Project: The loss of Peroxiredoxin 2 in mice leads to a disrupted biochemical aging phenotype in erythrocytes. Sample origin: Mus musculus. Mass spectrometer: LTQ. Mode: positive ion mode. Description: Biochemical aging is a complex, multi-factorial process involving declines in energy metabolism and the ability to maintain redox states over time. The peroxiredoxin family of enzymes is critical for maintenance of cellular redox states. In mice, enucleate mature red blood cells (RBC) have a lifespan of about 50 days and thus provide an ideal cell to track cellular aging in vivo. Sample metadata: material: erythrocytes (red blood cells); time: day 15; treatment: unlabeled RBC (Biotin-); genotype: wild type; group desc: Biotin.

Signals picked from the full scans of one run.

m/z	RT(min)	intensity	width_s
826.6	5.81	2.0e5	2
426.1	5.81	1.1e5	4
824.6	5.81	1.1e5	3
431.4	5.81	8.7e4	2
741.3	5.83	1.9e5	5
370.1	5.84	4.6e5	2
412.0	5.84	1.2e5	5
102.2	5.85	3.4e5	9
417.4	5.85	2.4e5	4
810.7	5.85	2.1e5	3
411.5	5.85	2.0e5	3
812.5	5.85	1.2e5	4
824.9	5.85	1.0e5	5
130.2	5.85	9.2e4	14
375.3	5.85	8.7e4	3
454.0	5.86	1.5e5	4
160.9	5.86	1.2e5	14
181.0	5.86	1.1e5	15
830.5	5.87	4.5e5	2
808.5	5.88	4.3e5	3
498.2	5.89	2.6e5	2
180.3	5.89	9.9e4	6
391.1	5.90	2.7e6	2
797.4	5.90	1.8e6	2
803.0	5.90	6.7e5	2
450.0	5.90	6.1e5	2
413.3	5.90	4.6e5	2
798.7	5.90	4.2e5	2
407.9	5.90	1.8e5	2
802.3	5.90	1.7e5	2
795.6	5.90	1.4e5	3
406.4	5.90	1.2e5	2
766.3	5.90	8.0e5	5
387.9	5.92	1.3e5	2
758.5	5.94	1.7e6	7
780.5	5.96	4.1e5	5
384.2	5.97	8.6e4	2
827.3	5.99	1.5e5	2
338.4	5.99	8.8e4	2
759.5	5.99	1.2e6	7
